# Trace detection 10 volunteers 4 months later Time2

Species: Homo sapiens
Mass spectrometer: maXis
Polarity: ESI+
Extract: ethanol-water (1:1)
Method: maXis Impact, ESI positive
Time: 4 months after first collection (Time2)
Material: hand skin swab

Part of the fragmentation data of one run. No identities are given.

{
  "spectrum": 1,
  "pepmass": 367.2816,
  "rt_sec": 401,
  "masses": [134.092,145.954,146.105,152.958,165.075,210.119,233.071,242.161,306.309,309.282,324.323,325.335,332.253,343.199,345.759,347.215,357.225,365.136,365.231,365.264,365.320,367.280],
  "heights": [12,9,13,8,12,9,9,8,11,10,49,10,12,9,9,8,8,21,15,19,10,100]
}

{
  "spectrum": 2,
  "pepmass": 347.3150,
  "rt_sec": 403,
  "masses": [89.060,108.032,129.122,133.087,141.168,142.094,151.099,151.123,157.084,161.136,193.121,201.067,227.127,233.178,279.113,285.275,289.096,303.688,304.264,316.153,329.317,330.253],
  "heights": [39,28,38,51,28,36,100,43,35,29,33,34,29,33,43,54,28,36,30,41,28,28]
}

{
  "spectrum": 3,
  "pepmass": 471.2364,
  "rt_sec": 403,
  "masses": [124.992,133.085,142.937,151.040,153.096,195.061,195.125,195.168,199.153,265.100,285.278,347.189,347.255,372.203,384.732,391.277,391.342,392.349,449.203,451.369,469.315,471.236],
  "heights": [2,2,6,2,2,3,3,1,2,2,2,2,2,2,1,2,8,5,1,2,2,100]
}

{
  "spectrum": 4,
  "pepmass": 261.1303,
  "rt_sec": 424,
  "masses": [90.980,107.086,132.122,170.994,171.012,189.135,190.034,204.995,220.003,221.162,228.145,229.144,239.145,240.183,243.218,244.225,254.159,261.132],
  "heights": [14,10,11,8,1,11,7,11,12,15,10,16,12,14,11,12,10,100]
}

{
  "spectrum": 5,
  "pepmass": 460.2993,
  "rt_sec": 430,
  "masses": [134.969,149.133,165.027,189.159,193.182,249.161,261.254,287.248,319.126,347.244,379.173,382.245,383.144,383.312,390.334,396.829,423.779,457.347,458.303,458.357,460.299],
  "heights": [5,5,4,5,5,5,5,5,4,6,6,4,6,100,5,4,5,9,5,12,39]
}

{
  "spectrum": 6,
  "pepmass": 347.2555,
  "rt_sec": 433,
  "masses": [133.105,145.087,145.109,156.977,201.146,218.106,237.216,257.210,258.204,270.244,271.253,275.237,307.229,309.213,314.217,323.768,327.265,328.235,328.278,332.285,345.049,347.255],
  "heights": [15,14,16,11,9,13,9,10,11,9,12,7,12,14,8,9,11,8,12,11,8,100]
}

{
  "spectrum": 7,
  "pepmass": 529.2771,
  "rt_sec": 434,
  "masses": [85.100,111.085,142.940,239.147,277.215,288.967,350.262,355.231,387.198,397.213,409.329,410.334,413.251,425.323,449.325,449.383,473.376,526.336,527.296,527.347,527.655,529.279],
  "heights": [2,2,5,2,3,2,2,4,2,2,5,3,3,3,3,4,3,3,2,3,3,100]
}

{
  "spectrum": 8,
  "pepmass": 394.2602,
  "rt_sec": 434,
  "masses": [109.095,160.084,166.094,167.895,202.079,209.047,244.141,252.154,253.207,273.937,295.253,336.233,343.162,350.221,353.244,353.287,372.275,377.230,377.280,379.313,392.279,394.262],
  "heights": [9,8,8,7,9,7,8,12,7,8,8,9,10,7,11,8,9,7,8,8,8,100]
}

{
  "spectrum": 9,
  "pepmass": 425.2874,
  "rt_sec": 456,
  "masses": [90.974,117.093,141.163,147.113,154.058,190.956,207.140,233.902,259.796,264.119,315.121,322.307,367.282,368.140,393.257,393.764,423.280,423.292,423.386,425.287],
  "heights": [14,14,14,13,14,11,11,15,11,13,11,13,14,13,12,16,30,13,11,100]
}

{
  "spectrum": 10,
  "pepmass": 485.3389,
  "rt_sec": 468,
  "masses": [85.103,89.060,133.086,144.079,166.089,177.113,188.106,191.176,199.130,210.116,221.142,231.125,254.141,333.182,344.254,373.212,373.718,374.219,425.344,472.338,482.803,483.373],
  "heights": [37,67,100,58,63,48,37,31,43,42,41,31,28,44,31,42,56,28,43,29,32,36]
}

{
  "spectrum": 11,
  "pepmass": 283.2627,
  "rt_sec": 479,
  "masses": [83.088,85.107,93.066,97.066,97.104,99.080,99.117,101.055,102.088,109.105,149.133,153.127,153.165,164.973,199.168,205.191,213.179,223.247,239.095,265.254,266.268,283.264],
  "heights": [57,68,78,100,66,56,66,57,56,64,98,95,51,52,81,52,52,58,58,72,63,68]
}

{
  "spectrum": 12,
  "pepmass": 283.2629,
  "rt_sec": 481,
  "masses": [80.951,95.080,99.118,100.917,101.059,107.083,111.060,115.083,121.102,123.121,124.123,129.097,135.117,149.133,157.126,181.152,190.813,216.921,227.203,247.241,265.253,267.145],
  "heights": [77,72,85,66,81,72,93,82,76,85,64,64,81,76,80,76,70,68,100,93,82,76]
}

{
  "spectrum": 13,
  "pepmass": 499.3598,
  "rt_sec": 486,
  "masses": [80.053,111.071,119.089,136.093,155.097,164.110,226.954,265.171,345.315,381.272,391.101,423.278,446.427,455.254,463.242,466.310,483.357,495.824,496.323,496.826,497.353,499.362],
  "heights": [7,6,5,6,7,6,12,7,7,17,6,12,6,6,5,6,6,6,32,26,23,100]
}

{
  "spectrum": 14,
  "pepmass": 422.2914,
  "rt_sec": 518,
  "masses": [90.977,95.082,104.109,107.082,216.923,218.099,226.957,231.203,267.275,301.258,358.991,376.315,381.261,383.179,383.265,390.350,397.162,403.689,406.357,415.247,420.352,422.293],
  "heights": [2,2,1,2,5,1,2,2,2,2,2,2,2,2,2,2,2,2,2,2,2,100]
}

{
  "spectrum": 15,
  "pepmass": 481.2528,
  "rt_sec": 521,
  "masses": [301.137,413.267,414.270,415.276],
  "heights": [9,100,20,5]
}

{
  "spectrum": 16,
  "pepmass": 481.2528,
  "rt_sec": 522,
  "masses": [90.977,171.005,218.201,301.142,413.268,414.267,415.272,479.346],
  "heights": [4,5,4,13,100,18,8,6]
}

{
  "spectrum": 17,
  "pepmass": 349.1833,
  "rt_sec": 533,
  "masses": [133.103,163.143,183.177,196.170,210.182,216.912,226.222,304.247,304.275,322.327,345.778,345.978,347.182,347.375,349.183],
  "heights": [5,3,5,4,4,2,6,3,7,4,2,3,5,2,100]
}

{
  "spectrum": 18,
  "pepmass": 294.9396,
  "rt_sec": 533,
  "masses": [90.977,91.056,105.071,113.138,158.967,205.115,226.954,265.242,277.218,293.203],
  "heights": [21,14,20,17,39,5,100,9,14,13]
}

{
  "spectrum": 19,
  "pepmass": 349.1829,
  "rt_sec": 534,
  "masses": [145.959,148.121,164.917,210.188,223.200,249.171,249.887,254.302,302.798,304.292,307.271,322.316,330.243,346.122,349.187],
  "heights": [5,4,4,6,1,6,4,1,4,5,3,4,4,1,100]
}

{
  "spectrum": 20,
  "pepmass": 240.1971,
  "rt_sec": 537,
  "masses": [80.982,90.972,125.863,131.024,152.105,181.160,198.219,211.131,214.034,214.055,240.196],
  "heights": [14,9,3,12,16,30,13,16,12,5,100]
}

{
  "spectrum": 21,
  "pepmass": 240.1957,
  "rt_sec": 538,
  "masses": [181.156,182.152,221.171,240.196],
  "heights": [10,6,8,100]
}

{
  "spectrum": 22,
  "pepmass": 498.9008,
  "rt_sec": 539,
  "masses": [90.975,150.121,158.963,226.953,227.016,231.137,294.945,296.990,331.230,348.291,362.923,388.857,414.282,428.899,433.374,466.813,467.824,496.329,496.802,496.844,497.328,497.382],
  "heights": [56,19,90,100,27,25,35,23,19,19,23,25,31,20,20,23,27,50,26,23,22,77]
}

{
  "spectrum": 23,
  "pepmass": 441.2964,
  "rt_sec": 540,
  "masses": [125.058,134.999,150.126,158.968,159.126,271.312,287.238,315.153,316.171,327.219,333.324,334.320,362.344,371.163,401.210,404.349,406.213,408.792,422.367,438.497,439.284,441.299],
  "heights": [5,5,6,6,6,5,4,5,5,5,5,4,6,7,5,8,7,6,4,4,4,100]
}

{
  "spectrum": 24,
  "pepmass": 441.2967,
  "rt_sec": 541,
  "masses": [109.104,159.124,160.992,226.954,234.889,274.142,306.908,315.159,333.313,349.328,350.356,377.331,401.294,401.848,438.404,438.500,439.253,439.289,439.332,439.361,439.514,441.299],
  "heights": [5,4,3,4,4,4,3,3,5,4,4,3,4,4,5,4,3,3,4,5,5,100]
}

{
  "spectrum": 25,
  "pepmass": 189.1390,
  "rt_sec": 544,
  "masses": [121.960,147.929,148.931,149.123,149.924,150.075,178.994,189.137],
  "heights": [10,13,10,27,8,6,16,100]
}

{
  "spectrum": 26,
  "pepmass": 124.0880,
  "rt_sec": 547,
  "masses": [82.027,82.871,105.954,124.087],
  "heights": [7,9,23,100]
}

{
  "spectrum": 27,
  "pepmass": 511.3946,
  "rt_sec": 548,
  "masses": [90.978,158.966,179.143,236.245,242.933,251.251,304.966,329.242,352.229,363.797,368.286,381.297,411.356,420.831,441.289,441.760,442.297,509.200,509.241,509.355,509.852,511.400],
  "heights": [17,9,15,12,11,12,16,19,14,10,11,9,13,11,36,15,24,17,12,26,19,100]
}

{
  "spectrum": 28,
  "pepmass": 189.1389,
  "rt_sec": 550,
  "masses": [102.961,105.076,146.089,148.931,149.116,149.934,174.123,189.139],
  "heights": [10,7,14,12,11,8,11,100]
}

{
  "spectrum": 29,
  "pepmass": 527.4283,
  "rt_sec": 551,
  "masses": [90.976,123.112,216.917,226.957,252.878,265.957,275.147,283.263,416.887,458.295,459.238,495.115,524.291,524.346,524.656,524.858,525.288,525.344,525.392,525.410,525.855,527.429],
  "heights": [5,5,5,5,5,5,5,5,4,6,5,4,5,5,4,7,5,8,5,6,5,100]
}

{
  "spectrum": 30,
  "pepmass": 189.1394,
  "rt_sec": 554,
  "masses": [90.980,135.103,149.123,150.115,167.936,174.123,189.137],
  "heights": [1,11,12,2,12,6,100]
}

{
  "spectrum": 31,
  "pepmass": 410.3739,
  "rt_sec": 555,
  "masses": [107.970,111.117,128.110,135.112,168.137,212.201,250.211,262.265,268.257,276.234,292.251,303.303,320.264,333.316,350.336,367.365,376.315,377.314,378.321,393.349,408.336,410.374],
  "heights": [15,15,13,14,15,14,15,14,12,13,12,16,14,18,25,24,28,34,13,14,15,100]
}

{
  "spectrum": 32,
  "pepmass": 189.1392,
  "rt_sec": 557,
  "masses": [85.996,127.038,149.117,165.941,176.143,189.138],
  "heights": [14,14,24,7,11,100]
}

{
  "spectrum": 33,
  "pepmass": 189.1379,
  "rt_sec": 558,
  "masses": [147.923,147.944,150.016,150.133,161.123,165.949,189.140],
  "heights": [15,11,17,18,14,17,100]
}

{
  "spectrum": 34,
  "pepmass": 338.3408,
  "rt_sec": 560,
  "masses": [83.085,96.096,107.086,111.086,123.116,150.126,184.894,200.943,212.198,224.880,231.098,238.905,254.863,301.227,321.312,322.319],
  "heights": [70,50,100,86,86,59,71,59,34,59,76,46,60,76,63,37]
}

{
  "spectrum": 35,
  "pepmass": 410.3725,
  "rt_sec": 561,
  "masses": [107.097,121.107,150.126,151.150,221.184,226.953,244.073,277.241,307.239,326.132,338.344,349.331,350.332,358.310,367.369,368.379,371.163,376.325,377.323,393.340,408.325,410.375],
  "heights": [15,15,15,16,15,17,14,15,19,14,18,19,26,31,13,25,15,41,29,14,14,100]
}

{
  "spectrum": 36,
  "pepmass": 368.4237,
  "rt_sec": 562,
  "masses": [95.088,111.123,150.126,216.929,231.073,239.785,252.881,301.217,304.306,310.327,324.320,365.358,366.138,366.212,368.427],
  "heights": [5,6,4,7,1,1,8,6,1,5,2,2,3,3,100]
}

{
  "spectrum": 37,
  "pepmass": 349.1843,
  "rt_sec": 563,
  "masses": [97.101,104.074,137.133,147.007,149.135,150.129,188.134,239.262,251.238,304.254,315.305,321.308,333.208,347.148,347.215,347.319,349.186],
  "heights": [6,3,4,6,8,6,1,4,4,4,6,6,5,5,4,6,100]
}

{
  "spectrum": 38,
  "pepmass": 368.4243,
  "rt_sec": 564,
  "masses": [149.975,150.024,150.148,150.190,179.180,184.892,226.225,226.974,227.950,232.901,255.000,278.266,310.163,311.703,324.331,349.206,351.146,366.828,368.425],
  "heights": [4,2,3,4,7,5,7,5,5,9,6,6,6,4,4,5,7,5,100]
}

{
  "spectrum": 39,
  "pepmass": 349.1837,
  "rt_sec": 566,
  "masses": [133.103,135.131,164.133,207.095,277.756,316.306,321.313,322.359,333.319,347.167,347.423,349.184],
  "heights": [3,4,3,2,3,3,2,2,3,2,2,100]
}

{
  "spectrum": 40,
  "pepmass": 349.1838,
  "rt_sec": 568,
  "masses": [95.047,97.103,142.118,145.964,156.143,156.800,191.177,193.196,199.932,303.317,305.157,305.255,313.121,319.297,322.323,322.920,325.921,332.152,347.175,347.253,349.184],
  "heights": [6,5,3,4,5,4,6,5,5,4,3,4,2,1,3,4,3,5,5,4,100]
}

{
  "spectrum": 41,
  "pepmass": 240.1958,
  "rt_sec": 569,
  "masses": [87.902,90.978,111.081,128.110,131.083,146.004,152.100,165.165,181.160,182.164,197.972,202.002,210.107,222.184,240.198],
  "heights": [1,7,9,10,7,1,5,8,7,8,6,2,9,8,100]
}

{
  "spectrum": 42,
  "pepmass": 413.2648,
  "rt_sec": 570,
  "masses": [88.873,149.133,150.126,170.151,171.004,204.181,216.920,263.223,267.246,301.136,316.316,322.312,339.346,345.226,349.332,377.324,378.337,393.352,395.367,403.074,411.294,411.385],
  "heights": [43,28,59,27,35,42,70,30,25,34,30,28,40,30,33,41,32,37,48,29,29,100]
}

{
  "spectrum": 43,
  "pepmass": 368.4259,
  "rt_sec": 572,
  "masses": [137.137,149.092,150.131,160.873,165.168,167.071,168.889,171.963,216.921,217.199,301.175,321.184,324.323,331.336,351.332,365.415,366.203,366.329,366.366,366.409,366.660,368.423],
  "heights": [8,6,8,1,4,7,1,7,7,4,7,6,6,6,6,2,7,4,9,2,3,100]
}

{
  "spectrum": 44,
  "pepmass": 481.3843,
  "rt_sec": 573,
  "masses": [125.944,150.136,196.103,200.949,216.926,229.189,281.012,289.046,301.714,344.997,366.904,372.168,413.254,421.235,439.315,441.232,441.295,465.383,479.223,479.310,479.364,481.383],
  "heights": [15,20,19,15,15,12,14,9,14,14,13,16,9,16,9,12,12,10,17,11,24,100]
}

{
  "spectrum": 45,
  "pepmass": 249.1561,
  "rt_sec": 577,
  "masses": [126.033,178.507,180.643,230.979,249.156],
  "heights": [8,3,3,18,100]
}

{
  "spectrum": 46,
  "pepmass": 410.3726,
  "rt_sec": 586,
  "masses": [88.907,137.134,175.148,204.086,233.235,238.214,315.293,319.285,321.311,330.329,333.325,334.327,338.346,348.322,350.339,361.332,367.399,376.323,377.323,393.341,408.335,410.371],
  "heights": [16,15,15,14,13,14,14,15,15,14,14,16,22,15,26,13,17,54,28,17,42,100]
}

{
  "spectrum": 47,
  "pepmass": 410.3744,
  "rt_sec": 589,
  "masses": [79.052,136.144,139.111,150.932,158.965,163.158,181.152,212.203,213.205,217.011,221.221,293.294,303.306,319.294,334.309,338.340,348.330,367.363,376.319,377.316,408.325,410.377],
  "heights": [20,21,20,16,23,16,19,18,18,24,23,20,23,21,24,21,18,23,34,48,19,100]
}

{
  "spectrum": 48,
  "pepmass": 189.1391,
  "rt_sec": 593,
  "masses": [108.909,126.967,144.985,147.935,148.112,149.116,155.974,189.140],
  "heights": [11,9,13,11,14,12,12,100]
}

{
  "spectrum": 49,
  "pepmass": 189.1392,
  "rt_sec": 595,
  "masses": [80.949,106.903,108.907,147.935,149.114,149.926,174.128,189.139],
  "heights": [4,19,17,8,15,17,12,100]
}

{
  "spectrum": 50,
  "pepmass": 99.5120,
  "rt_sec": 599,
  "masses": [82.011,88.022,89.001,97.011,97.028,98.008],
  "heights": [69,48,48,100,61,49]
}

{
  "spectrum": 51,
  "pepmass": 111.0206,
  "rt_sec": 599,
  "masses": [79.000,79.017,87.000,88.005,88.023,90.936,91.011,91.027,94.010,94.131,97.010,97.028,97.960,98.007,99.951,100.014,100.033,100.959,101.087,102.034,106.016,109.018],
  "heights": [16,43,16,77,100,22,17,24,15,22,46,23,17,22,20,39,29,17,15,17,37,44]
}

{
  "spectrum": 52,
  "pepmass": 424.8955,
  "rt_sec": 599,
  "masses": [90.978,106.955,186.932,198.948,215.899,220.933,232.930,250.934,288.923,288.964,289.930,312.842,327.932,340.876,359.217,360.210,362.883,367.850,380.795,380.897,380.966,403.046],
  "heights": [89,46,39,35,43,93,53,56,100,35,40,40,38,38,42,37,53,52,36,56,55,38]
}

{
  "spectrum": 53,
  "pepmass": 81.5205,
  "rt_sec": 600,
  "masses": [79.018,81.518],
  "heights": [100,11]
}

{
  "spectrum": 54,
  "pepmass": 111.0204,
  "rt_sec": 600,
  "masses": [78.007,79.017,82.996,83.996,87.004,88.003,88.022,89.000,91.006,91.027,94.897,96.008,97.010,97.029,98.008,99.014,100.013,100.032,101.013,102.029,106.014,106.031],
  "heights": [15,93,11,14,22,22,40,12,10,30,10,30,24,15,18,22,100,23,10,11,11,11]
}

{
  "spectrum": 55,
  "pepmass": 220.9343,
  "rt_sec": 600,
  "masses": [84.958,90.976,91.986,136.911,137.994,141.978,143.993,148.017,159.963,170.970,182.991,190.942,199.119,203.030,204.897,210.953,220.937],
  "heights": [13,100,19,12,9,15,11,12,12,17,10,11,19,10,13,17,22]
}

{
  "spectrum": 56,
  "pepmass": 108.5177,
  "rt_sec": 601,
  "masses": [86.006,86.059,87.005,87.956,88.875,88.956,89.001,90.951,95.027,96.060,98.022,98.951,102.011],
  "heights": [100,21,82,25,30,75,94,81,93,31,31,58,19]
}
